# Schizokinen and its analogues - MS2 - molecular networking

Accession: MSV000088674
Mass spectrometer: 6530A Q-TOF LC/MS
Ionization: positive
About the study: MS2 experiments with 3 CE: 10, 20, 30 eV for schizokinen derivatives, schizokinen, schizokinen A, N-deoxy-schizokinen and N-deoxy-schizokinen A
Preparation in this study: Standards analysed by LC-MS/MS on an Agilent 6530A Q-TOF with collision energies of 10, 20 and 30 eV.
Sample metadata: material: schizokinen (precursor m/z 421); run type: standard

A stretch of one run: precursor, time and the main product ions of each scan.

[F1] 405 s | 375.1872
- W [≤ 10 %]: 116.0658 / 183.0725 / 183.1330 / 333.8126
- M [10–50 %]: 243.0962
- S [> 50 %]: 133.0942 / 375.1880

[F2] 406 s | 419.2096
- W [≤ 10 %]: 84.0021 / 131.1219 / 133.0902 / 167.0338 / 243.0821 / 261.1032 / 289.1059 / 293.1684 / 341.1768 / 359.1882 / 373.2105 / 402.1979 / 404.3156
- M [10–50 %]: 344.1414 / 401.1973
- S [> 50 %]: 419.2099

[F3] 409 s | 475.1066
- W [≤ 10 %]: 139.9655 / 202.0217 / 239.0350 / 298.0155 / 388.0791 / 395.0827 / 428.0948 / 439.0685
- M [10–50 %]: 140.9917 / 200.0665 / 270.0321 / 318.0919 / 325.0698 / 361.1110 / 403.1119 / 457.0960
- S [> 50 %]: 319.0990 / 429.0989

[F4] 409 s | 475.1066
- M [10–50 %]: 58.0677 / 155.0790 / 170.0136 / 194.9816 / 202.0147 / 254.0296 / 255.0439 / 268.9989 / 271.0288 / 272.0981 / 297.0097 / 299.0307 / 318.0916 / 345.0719 / 411.0904 / 413.1097
- S [> 50 %]: 319.1039 / 429.1020

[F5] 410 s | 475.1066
- W [≤ 10 %]: 282.0179 / 295.9966 / 413.0982 / 428.0880
- M [10–50 %]: 127.9813 / 198.0082 / 256.0186 / 269.0163 / 271.0249 / 298.0137 / 318.0987 / 361.1280 / 429.0981 / 457.0920 / 458.0741
- S [> 50 %]: 319.1011 / 403.1187 / 475.1123

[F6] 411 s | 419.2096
- W [≤ 10 %]: 131.1119 / 133.0918 / 193.0603 / 199.8450 / 241.1137 / 253.0802 / 259.1197 / 288.1107 / 289.2279 / 331.1448 / 341.1723 / 344.1306 / 359.1908 / 373.1959 / 377.7373
- M [10–50 %]: 289.1083 / 401.2005
- S [> 50 %]: 419.2112

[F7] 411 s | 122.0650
- M [10–50 %]: 95.0398
- S [> 50 %]: 61.0089 / 79.0504 / 94.0454

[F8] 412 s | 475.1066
- W [≤ 10 %]: 158.9751 / 171.9781 / 265.0084 / 323.0578 / 456.0941
- M [10–50 %]: 72.0467 / 213.0205 / 271.0266 / 299.0312 / 361.1199 / 439.0873 / 457.0974 / 458.0862
- S [> 50 %]: 318.0966 / 319.1002 / 403.1193 / 429.1012 / 475.1054

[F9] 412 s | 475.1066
- W [≤ 10 %]: 187.0194 / 224.0183 / 247.8579 / 342.0914 / 413.1152
- M [10–50 %]: 142.0142 / 154.9995 / 170.0110 / 183.0149 / 213.0251 / 271.0312 / 318.0940 / 320.0956 / 344.0702 / 356.0646 / 429.0912 / 439.0850
- S [> 50 %]: 319.0980

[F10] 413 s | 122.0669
- M [10–50 %]: 95.0417
- S [> 50 %]: 61.0078

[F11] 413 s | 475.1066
- W [≤ 10 %]: 202.0210 / 253.0211
- M [10–50 %]: 115.0650 / 156.9786 / 270.0282 / 271.0327 / 281.0095 / 360.1136 / 361.1045 / 395.0945 / 402.1223 / 439.0801 / 457.0968
- S [> 50 %]: 318.0944 / 319.0983 / 403.1183 / 429.0996 / 475.1055

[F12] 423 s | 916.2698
- W [≤ 10 %]: 444.1753 / 497.0774 / 899.2546 / 912.6819
- M [10–50 %]: 443.1731 / 496.0850
- S [> 50 %]: 916.2697

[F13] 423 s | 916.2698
- W [≤ 10 %]: 373.1657 / 399.1456 / 444.1736 / 472.1007 / 497.0951 / 742.1579
- S [> 50 %]: 443.1724 / 496.0834 / 916.2707

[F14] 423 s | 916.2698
- W [≤ 10 %]: 276.0107 / 291.9621 / 444.1631 / 451.0654 / 495.9576 / 497.0801
- S [> 50 %]: 443.1730 / 496.0828 / 916.2691

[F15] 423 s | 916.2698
- W [≤ 10 %]: 153.9346 / 179.9638 / 235.0147 / 349.0577 / 434.0728 / 443.4493 / 444.1758 / 478.0692 / 916.2598
- M [10–50 %]: 311.0881
- S [> 50 %]: 443.1723 / 496.0843

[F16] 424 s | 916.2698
- W [≤ 10 %]: 269.0693 / 311.0749 / 441.4029 / 497.0804
- M [10–50 %]: 443.1730 / 496.0830
- S [> 50 %]: 916.2703

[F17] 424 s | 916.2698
- W [≤ 10 %]: 294.0188 / 444.1716 / 496.8568 / 497.0901 / 860.4957
- M [10–50 %]: 496.0870
- S [> 50 %]: 443.1743 / 916.2669

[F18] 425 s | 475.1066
- M [10–50 %]: 84.0419 / 113.9655 / 170.0257 / 171.0208 / 229.0209 / 230.0252 / 266.0103 / 281.0204 / 282.0205 / 283.0303 / 300.0239 / 318.0933 / 344.0723 / 345.0744 / 411.0911 / 429.1052 / 439.0858
- S [> 50 %]: 319.0971

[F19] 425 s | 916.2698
- W [≤ 10 %]: 311.0887 / 444.1651 / 445.1348 / 497.0888
- M [10–50 %]: 496.0856
- S [> 50 %]: 443.1715 / 916.2673

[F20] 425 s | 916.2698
- W [≤ 10 %]: 221.9527 / 399.1346 / 444.1731 / 444.9111 / 478.0733 / 495.0829 / 497.0998 / 916.2704
- M [10–50 %]: 311.0818
- S [> 50 %]: 443.1720 / 496.0835

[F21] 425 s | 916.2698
- W [≤ 10 %]: 269.0571 / 311.0760 / 443.0318 / 446.1448 / 450.0705 / 472.0988 / 494.0914 / 497.0683 / 497.1953 / 881.3366
- S [> 50 %]: 443.1729 / 496.0862 / 916.2690

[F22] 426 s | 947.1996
- W [≤ 10 %]: 85.9707 / 253.0215 / 270.0304 / 297.9886 / 318.0945 / 360.1120 / 396.1017 / 397.1119 / 412.0936 / 428.1028 / 430.1005 / 456.0936 / 475.1000 / 548.0389 / 660.1216
- M [10–50 %]: 402.1180 / 947.2034
- S [> 50 %]: 474.1035

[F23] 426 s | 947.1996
- W [≤ 10 %]: 270.0420 / 318.0963 / 344.0622 / 383.0178 / 420.0152 / 428.0915 / 456.0934 / 475.1060 / 483.0176 / 826.0306 / 885.2065
- M [10–50 %]: 402.1230 / 947.1984
- S [> 50 %]: 474.1035

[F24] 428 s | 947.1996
- W [≤ 10 %]: 153.0562 / 189.0179 / 318.0982 / 335.0896 / 396.1018 / 412.1100 / 428.0994 / 449.0139 / 450.0139 / 456.0916 / 457.1080 / 469.0065 / 475.1117 / 508.0773
- M [10–50 %]: 402.1158 / 947.1962
- S [> 50 %]: 474.1014

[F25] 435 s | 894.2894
- W [≤ 10 %]: 133.0918 / 169.0219 / 270.0257 / 318.0992 / 360.1140 / 421.1899 / 428.0966 / 473.1088 / 475.1038
- M [10–50 %]: 402.1150 / 456.0919
- S [> 50 %]: 474.1036

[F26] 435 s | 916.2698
- W [≤ 10 %]: 197.0833 / 289.9911 / 311.0772 / 443.5354 / 444.1775 / 495.9077 / 497.0898 / 499.5704
- S [> 50 %]: 443.1760 / 496.0837 / 916.2653

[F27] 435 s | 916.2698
- W [≤ 10 %]: 239.0939 / 381.1529 / 394.1227 / 442.7180 / 444.1742 / 454.0732 / 494.0874 / 495.1000 / 497.0912 / 619.6057 / 916.2605
- M [10–50 %]: 311.0819
- S [> 50 %]: 443.1744 / 496.0854

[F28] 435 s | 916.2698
- W [≤ 10 %]: 433.0809 / 443.8383 / 444.1686 / 478.0849 / 494.1268 / 497.0832
- S [> 50 %]: 443.1746 / 496.0822 / 916.2672

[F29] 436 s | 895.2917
- W [≤ 10 %]: 142.0101 / 243.0994 / 421.1882 / 422.1770 / 457.1133 / 473.9822 / 475.9926 / 859.2705 / 877.2916
- M [10–50 %]: 474.1036 / 475.1032
- S [> 50 %]: 895.2877

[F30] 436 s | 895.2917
- W [≤ 10 %]: 270.0237 / 281.0269 / 298.0393 / 319.0982 / 342.0219 / 379.0499 / 395.0949 / 402.1148 / 403.1685 / 413.1050 / 428.0972 / 429.1002 / 432.1095 / 456.0774
- M [10–50 %]: 271.0355 / 457.0915
- S [> 50 %]: 474.1011 / 475.1050

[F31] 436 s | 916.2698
- W [≤ 10 %]: 165.0588 / 179.9657 / 311.0887 / 424.0906 / 444.1763 / 495.0665 / 497.0847 / 512.0327
- S [> 50 %]: 443.1726 / 496.0844 / 916.2708

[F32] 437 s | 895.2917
- W [≤ 10 %]: 100.0794 / 351.1198 / 395.1133 / 402.1229 / 413.0948 / 428.1090 / 847.0241 / 886.9547 / 889.0567
- M [10–50 %]: 474.0987 / 475.1049
- S [> 50 %]: 895.2905

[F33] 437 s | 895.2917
- W [≤ 10 %]: 271.0348 / 296.9733 / 342.0322 / 402.1096 / 403.1164 / 413.0969 / 422.1983 / 428.0935 / 429.0820 / 456.0856 / 457.0903 / 458.1017 / 476.0827 / 771.0813 / 877.2868
- M [10–50 %]: 895.2902
- S [> 50 %]: 474.1022 / 475.1054

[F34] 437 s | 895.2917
- W [≤ 10 %]: 211.0106 / 270.0267 / 271.0309 / 281.0215 / 297.0151 / 298.0404 / 364.1137 / 403.1228 / 404.0935 / 413.1018 / 428.1000 / 446.0986 / 457.1035 / 476.1116
- M [10–50 %]: 402.1168 / 456.1029
- S [> 50 %]: 474.1014 / 475.1060

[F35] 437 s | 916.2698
- W [≤ 10 %]: 311.0788 / 444.1602 / 454.0628 / 495.0962 / 497.0787 / 628.1755 / 650.9304
- S [> 50 %]: 443.1727 / 496.0836 / 916.2663

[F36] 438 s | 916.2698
- W [≤ 10 %]: 283.0884 / 293.0711 / 312.0855 / 444.1752 / 472.0938 / 497.0793 / 497.1407 / 693.5199
- S [> 50 %]: 443.1698 / 496.0817 / 916.2675

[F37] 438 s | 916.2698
- W [≤ 10 %]: 155.0728 / 248.0283 / 290.0319 / 338.0016 / 383.1306 / 399.1476 / 434.1087 / 444.1757 / 478.0615 / 566.1481
- M [10–50 %]: 311.0783
- S [> 50 %]: 443.1715 / 496.0817

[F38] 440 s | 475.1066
- M [10–50 %]: 125.9779 / 167.0045 / 170.0087 / 171.0139 / 172.9911 / 211.0145 / 267.0034 / 270.0280 / 296.0027 / 297.0268 / 361.1048 / 403.1152 / 411.0851 / 457.0975
- S [> 50 %]: 271.0333 / 318.0932 / 319.0984 / 429.1036

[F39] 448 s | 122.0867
- M [10–50 %]: 53.0359 / 67.0264 / 79.0472
- S [> 50 %]: 65.0374 / 94.0394 / 95.0428 / 106.0656 / 107.0726

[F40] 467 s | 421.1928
- W [≤ 10 %]: 91.0881 / 100.0740 / 115.0859 / 116.0656 / 207.0683 / 325.1506 / 343.1579 / 360.8272 / 361.1653 / 375.1758
- M [10–50 %]: 133.0983 / 403.1809
- S [> 50 %]: 421.1941

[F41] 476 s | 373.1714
- W [≤ 10 %]: 56.0438 / 131.0749 / 133.0966 / 168.0597 / 225.0839 / 242.8389 / 331.1529 / 355.0988
- M [10–50 %]: 115.0839 / 116.0679 / 298.1414
- S [> 50 %]: 243.0972 / 373.1704

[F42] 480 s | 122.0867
- W [≤ 10 %]: 66.0467 / 107.0683 / 120.0748
- M [10–50 %]: 53.0410 / 67.0548 / 77.0365 / 94.0371 / 95.0406
- S [> 50 %]: 67.0281 / 68.0305 / 79.0527

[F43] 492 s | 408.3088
- W [≤ 10 %]: 95.0348 / 164.1754
- M [10–50 %]: 94.0233 / 320.9479
- S [> 50 %]: 107.0664 / 150.0914 / 164.0985 / 195.1215 / 250.1753

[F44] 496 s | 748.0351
- W [≤ 10 %]: 167.9322 / 451.7367 / 528.9286 / 563.9628 / 589.3096 / 675.9714 / 721.4417
- M [10–50 %]: 152.9963 / 214.9606 / 497.2681 / 541.9467 / 561.9634 / 748.0308
- S [> 50 %]: 693.9968

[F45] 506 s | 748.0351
- W [≤ 10 %]: 684.0993 / 701.4507
- M [10–50 %]: 729.4293
- S [> 50 %]: 297.9291 / 561.9637 / 675.9713 / 694.0001 / 748.0361

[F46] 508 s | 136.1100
- M [10–50 %]: 136.0571
- S [> 50 %]: 136.1107

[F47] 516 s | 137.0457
- W [≤ 10 %]: 94.0354
- M [10–50 %]: 93.0668
- S [> 50 %]: 137.0465

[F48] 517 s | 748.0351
- W [≤ 10 %]: 316.0455 / 359.2030 / 469.9536 / 563.9509 / 564.0123 / 655.9474 / 676.7610 / 695.2546 / 711.4030
- M [10–50 %]: 429.9542 / 521.9534 / 543.9614 / 748.0403
- S [> 50 %]: 315.9411 / 693.9785

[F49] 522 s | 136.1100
- W [≤ 10 %]: 119.0315
- M [10–50 %]: 121.0834
- S [> 50 %]: 136.1104

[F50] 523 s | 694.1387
- W [≤ 10 %]: 96.9149 / 412.0054
- M [10–50 %]: 429.9895 / 507.0728 / 600.0846
- S [> 50 %]: 506.0470 / 694.1429

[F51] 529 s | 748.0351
- W [≤ 10 %]: 89.0572 / 111.8429 / 236.9492 / 401.2133 / 543.9601 / 561.9458 / 616.0199 / 634.9135 / 695.4211
- M [10–50 %]: 348.9677 / 636.0080 / 655.9766 / 675.9786
- S [> 50 %]: 693.9822

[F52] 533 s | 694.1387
- W [≤ 10 %]: 218.0217 / 409.2447 / 430.0573
- M [10–50 %]: 413.0210 / 507.0489
- S [> 50 %]: 506.0531 / 600.0991 / 694.1412

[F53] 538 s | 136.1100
- W [≤ 10 %]: 121.0874
- M [10–50 %]: 66.0439
- S [> 50 %]: 136.1102

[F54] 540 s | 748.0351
- W [≤ 10 %]: 358.0736 / 390.4410 / 411.6519 / 439.9738 / 534.3519 / 695.0018
- M [10–50 %]: 541.9080 / 655.9766 / 675.9672 / 676.2700 / 748.0284
- S [> 50 %]: 326.0182 / 357.9471 / 693.9848

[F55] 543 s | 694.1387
- W [≤ 10 %]: 245.0100 / 414.0084
- M [10–50 %]: 506.0619 / 507.0472 / 694.1395
- S [> 50 %]: 600.1003

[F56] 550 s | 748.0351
- W [≤ 10 %]: 216.9611 / 322.9927 / 502.2863 / 636.0947 / 660.4038 / 678.3658 / 691.9832 / 729.4572
- M [10–50 %]: 322.9278 / 451.9597 / 500.9784
- S [> 50 %]: 635.9532 / 655.9619 / 693.9769 / 748.0300

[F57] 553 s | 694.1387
- W [≤ 10 %]: 81.0702 / 191.0052 / 623.3034 / 680.3977
- M [10–50 %]: 351.0528 / 395.0773 / 524.0595
- S [> 50 %]: 506.0511 / 600.1061 / 694.1424

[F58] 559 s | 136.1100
- M [10–50 %]: 119.0311
- S [> 50 %]: 136.1088

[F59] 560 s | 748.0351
- W [≤ 10 %]: 246.9579 / 424.1094 / 676.6704 / 711.8787
- M [10–50 %]: 226.9095 / 290.9315 / 429.9515 / 561.9287 / 675.9410
- S [> 50 %]: 693.9687 / 748.0284

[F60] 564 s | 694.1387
- W [≤ 10 %]: 163.1869
- M [10–50 %]: 506.1932 / 601.0853
- S [> 50 %]: 506.0539 / 600.0875 / 694.1400

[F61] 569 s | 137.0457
- W [≤ 10 %]: 112.6849
- M [10–50 %]: 68.0583 / 119.0340
- S [> 50 %]: 137.0437

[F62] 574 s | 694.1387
- W [≤ 10 %]: 366.8513
- M [10–50 %]: 133.0813 / 412.0056 / 431.0099 / 507.0639 / 694.1401
- S [> 50 %]: 506.0471 / 600.0873

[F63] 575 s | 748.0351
- W [≤ 10 %]: 416.9433 / 543.9426 / 589.2987 / 642.3825
- M [10–50 %]: 186.9840 / 391.9349 / 439.9953 / 591.9991 / 675.9452 / 748.0306
- S [> 50 %]: 693.9838

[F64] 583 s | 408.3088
- W [≤ 10 %]: 132.0186
- M [10–50 %]: 94.0180 / 165.1143
- S [> 50 %]: 81.0160

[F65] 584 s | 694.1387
- W [≤ 10 %]: 158.9557 / 268.7789 / 336.9572 / 412.9965
- M [10–50 %]: 198.0485 / 274.0276 / 430.0477
- S [> 50 %]: 506.0722 / 600.1092 / 694.1357

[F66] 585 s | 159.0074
- S [> 50 %]: 64.9783

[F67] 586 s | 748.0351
- W [≤ 10 %]: 235.9588 / 543.4034 / 610.5143
- M [10–50 %]: 209.9010 / 237.9236 / 359.0290 / 561.9635 / 563.9724 / 581.9918 / 583.9579 / 592.0117 / 675.9858
- S [> 50 %]: 543.9601 / 655.9789 / 693.9778

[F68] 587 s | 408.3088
- W [≤ 10 %]: 186.1041
- M [10–50 %]: 250.1724 / 266.1758
- S [> 50 %]: 81.0160 / 94.0264 / 206.1452

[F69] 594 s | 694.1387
- W [≤ 10 %]: 211.0350 / 338.9736
- M [10–50 %]: 432.4655 / 625.9587
- S [> 50 %]: 506.0467 / 600.0884 / 694.1444

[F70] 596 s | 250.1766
- W [≤ 10 %]: 135.8671
- M [10–50 %]: 144.1712
- S [> 50 %]: 86.0956

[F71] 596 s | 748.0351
- W [≤ 10 %]: 296.0081 / 339.8085 / 375.1963 / 523.9452 / 581.9546 / 677.8240
- M [10–50 %]: 73.0638 / 295.9344 / 543.9349 / 748.0305
- S [> 50 %]: 503.9951 / 693.9857

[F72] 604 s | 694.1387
- W [≤ 10 %]: 214.0406 / 462.0981 / 618.2262
- M [10–50 %]: 183.9651 / 227.0383 / 412.0085 / 430.0321 / 618.1039
- S [> 50 %]: 506.0657 / 600.0961 / 694.1344

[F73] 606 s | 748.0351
- W [≤ 10 %]: 729.3663
- M [10–50 %]: 274.9678 / 289.9958 / 308.9607 / 337.9509 / 551.9839 / 655.9495 / 748.0414
- S [> 50 %]: 693.9816

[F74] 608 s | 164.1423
- W [≤ 10 %]: 108.8685
- M [10–50 %]: 121.0803
- S [> 50 %]: 164.1389
